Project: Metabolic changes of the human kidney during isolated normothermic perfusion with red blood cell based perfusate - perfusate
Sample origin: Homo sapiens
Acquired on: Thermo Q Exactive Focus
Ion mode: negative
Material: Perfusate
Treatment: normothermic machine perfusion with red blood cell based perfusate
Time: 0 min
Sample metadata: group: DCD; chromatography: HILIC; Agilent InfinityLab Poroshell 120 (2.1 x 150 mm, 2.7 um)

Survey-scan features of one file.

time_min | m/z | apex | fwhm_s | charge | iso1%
0.32 | 191.108 | 3.7e4 | 70 | - | -
0.32 | 281.983 | 3.7e4 | 3 | - | -
0.32 | 127.897 | 3.6e4 | 4 | - | -
0.32 | 193.087 | 3.4e4 | 2 | - | -
0.32 | 260.861 | 3.4e4 | 2 | - | -
0.32 | 323.813 | 3.3e4 | 2 | - | -
0.33 | 183.934 | 1.7e5 | 7 | - | -
0.33 | 81.046 | 1.4e5 | 59 | - | -
0.33 | 235.820 | 1.2e5 | 2 | - | -
0.33 | 223.872 | 7.9e4 | 5 | - | -
0.33 | 194.093 | 6.2e4 | 70 | - | -
0.33 | 232.825 | 6.2e4 | 2 | - | -
0.33 | 286.884 | 5.8e4 | 3 | - | -
0.33 | 488.992 | 5.0e4 | 4 | - | -
0.33 | 264.944 | 4.4e4 | 5 | - | -
0.33 | 237.817 | 4.4e4 | 2 | - | -
0.33 | 138.890 | 4.2e4 | 5 | - | -
0.33 | 279.960 | 3.0e4 | 3 | - | -
0.33 | 284.958 | 3.0e4 | 7 | - | -
0.33 | 221.874 | 1.1e5 | 5 | - | -
0.33 | 357.938 | 1.0e5 | 25 | - | -
0.33 | 394.868 | 9.1e4 | 6 | 1 | 32
0.33 | 434.052 | 6.2e4 | 5 | - | -
0.33 | 231.943 | 5.0e4 | 4 | - | -
0.34 | 156.005 | 9.3e4 | 70 | - | -
0.34 | 160.954 | 9.2e4 | 71 | - | -
0.34 | 157.006 | 5.4e4 | 69 | - | -
0.34 | 356.941 | 3.3e4 | 8 | - | -
0.35 | 76.970 | 8.5e4 | 39 | - | -
0.35 | 101.981 | 6.2e4 | 70 | - | -
0.35 | 315.894 | 3.4e4 | 11 | - | -
0.35 | 166.051 | 3.1e4 | 4 | - | -
0.37 | 156.921 | 5.9e4 | 17 | - | -
0.37 | 180.078 | 5.3e4 | 71 | - | -
0.37 | 259.936 | 3.5e4 | 16 | - | -
0.38 | 156.001 | 2.1e5 | 70 | - | -
0.38 | 194.856 | 5.8e4 | 51 | - | -
0.38 | 196.853 | 5.5e4 | 50 | - | -
0.38 | 74.033 | 5.4e4 | 81 | - | -
0.38 | 210.088 | 1.6e5 | 70 | - | -
0.38 | 156.998 | 1.3e5 | 80 | - | -
0.38 | 339.927 | 3.6e4 | 23 | - | -
0.39 | 112.001 | 3.6e4 | 16 | - | -
0.42 | 101.061 | 2.1e5 | 71 | - | -
0.42 | 152.035 | 2.1e5 | 28 | - | -
0.43 | 87.045 | 2.2e5 | 54 | - | -
0.44 | 371.055 | 4.8e4 | 55 | - | -
0.44 | 214.082 | 3.1e4 | 15 | - | -
0.45 | 167.057 | 3.0e4 | 68 | - | -
0.46 | 98.967 | 4.6e4 | 67 | - | -
0.46 | 134.080 | 3.5e4 | 68 | - | -
0.48 | 166.051 | 3.1e4 | 3 | - | -
0.49 | 143.916 | 4.0e4 | 53 | - | -
0.50 | 145.077 | 1.3e5 | 72 | - | -
0.52 | 162.982 | 5.1e4 | 69 | - | -
0.53 | 276.931 | 5.7e4 | 66 | - | -
0.53 | 100.986 | 5.7e4 | 67 | - | -
0.53 | 151.043 | 4.2e4 | 58 | - | -
0.53 | 272.883 | 5.2e4 | 44 | - | -
0.54 | 125.900 | 3.9e4 | 4 | - | -
0.63 | 125.900 | 3.7e4 | 10 | - | -
0.71 | 192.911 | 1.4e5 | 70 | - | -
0.71 | 196.903 | 1.2e5 | 69 | - | -
0.71 | 157.976 | 4.4e4 | 55 | - | -
0.71 | 235.954 | 4.2e4 | 53 | - | -
0.71 | 140.986 | 5.5e4 | 28 | - | -
0.75 | 125.900 | 3.4e4 | 7 | - | -
0.79 | 214.047 | 4.2e4 | 68 | - | -
0.91 | 178.963 | 3.1e4 | 65 | - | -
0.98 | 156.912 | 3.5e4 | 65 | - | -
1.00 | 134.973 | 8.5e4 | 69 | - | -
1.00 | 125.900 | 3.7e4 | 13 | - | -
1.02 | 134.865 | 2.3e5 | 46 | - | -
1.03 | 192.078 | 4.1e4 | 69 | - | -
1.03 | 433.141 | 3.8e4 | 4 | 1 | 24
1.04 | 136.863 | 6.9e4 | 50 | - | -
1.05 | 200.020 | 4.4e4 | 4 | - | -
1.07 | 421.226 | 2.3e5 | 4 | 1 | 23
1.07 | 96.986 | 8.7e4 | 56 | - | -
1.09 | 321.210 | 4.6e4 | 4 | - | -
1.09 | 125.900 | 3.2e4 | 5 | - | -
1.09 | 197.020 | 3.0e4 | 7 | - | -
1.10 | 204.981 | 1.3e5 | 4 | - | -
1.10 | 337.205 | 5.1e4 | 4 | - | -
1.10 | 279.164 | 4.2e4 | 4 | - | -
1.11 | 148.096 | 9.6e4 | 72 | - | -
1.11 | 309.174 | 1.9e5 | 4 | 1 | 16
1.11 | 381.231 | 3.3e4 | 5 | - | -
1.11 | 213.074 | 3.1e4 | 17 | - | -
1.13 | 188.986 | 2.1e5 | 4 | 1 | 7
1.13 | 353.200 | 8.7e4 | 4 | 1 | 21
1.13 | 206.929 | 1.1e5 | 4 | - | -
1.13 | 208.926 | 7.6e4 | 4 | - | -
1.15 | 397.226 | 4.9e4 | 4 | - | -
1.16 | 183.005 | 4.4e4 | 4 | - | -
1.16 | 125.900 | 3.3e4 | 4 | - | -
1.16 | 298.156 | 3.9e4 | 5 | - | -
1.17 | 172.991 | 7.2e4 | 4 | - | -
1.18 | 182.009 | 6.2e4 | 5 | - | -
1.18 | 297.153 | 2.2e5 | 4 | - | -
